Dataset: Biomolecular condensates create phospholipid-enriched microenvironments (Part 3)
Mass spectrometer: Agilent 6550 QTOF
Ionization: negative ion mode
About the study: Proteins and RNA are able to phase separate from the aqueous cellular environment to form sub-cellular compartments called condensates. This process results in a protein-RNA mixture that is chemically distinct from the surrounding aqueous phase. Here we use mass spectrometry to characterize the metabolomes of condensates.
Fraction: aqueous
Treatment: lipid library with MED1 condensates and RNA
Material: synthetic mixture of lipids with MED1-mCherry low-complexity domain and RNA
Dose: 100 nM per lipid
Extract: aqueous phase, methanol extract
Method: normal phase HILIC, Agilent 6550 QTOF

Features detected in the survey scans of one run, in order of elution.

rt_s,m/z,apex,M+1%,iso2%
1138,235.004,6.7e3,-,-
1138,199.009,5.7e3,-,-
1138,183.003,5.2e3,-,-
1139,294.179,3.7e4,22,-
1139,116.928,2.7e4,-,-
1139,115.921,2.0e4,-,-
1139,247.940,1.2e4,-,-
1139,199.134,1.0e4,-,-
1139,143.072,9.1e3,-,-
1139,374.894,8.7e3,-,-
1139,326.993,8.3e3,-,-
1139,209.934,7.2e3,-,-
1139,297.170,7.1e3,-,-
1139,279.159,6.9e3,-,-
1139,347.066,6.1e3,-,-
1139,365.929,6.1e3,-,-
1139,234.979,5.9e3,-,-
1139,179.071,5.3e3,-,-
1140,324.189,1.8e4,-,-
1140,468.014,1.4e4,-,-
1140,199.170,1.3e4,-,-
1140,170.083,1.3e4,-,-
1140,227.129,1.2e4,-,-
1140,236.106,7.1e3,-,-
1140,737.047,6.9e3,-,-
1140,283.119,6.8e3,-,-
1140,343.004,6.0e3,-,-
1140,493.080,5.9e3,-,-
1140,157.091,5.5e3,-,-
1141,453.998,3.0e4,24,-
1141,295.155,1.2e4,-,-
1141,174.041,1.1e4,-,-
1141,306.961,1.0e4,-,-
1141,283.154,7.7e3,-,-
1141,326.030,6.6e3,-,-
1142,234.158,3.1e4,-,-
1142,152.007,1.1e4,-,-
1142,277.145,9.6e3,-,-
1142,281.070,8.0e3,-,-
1143,340.000,3.1e4,-,-
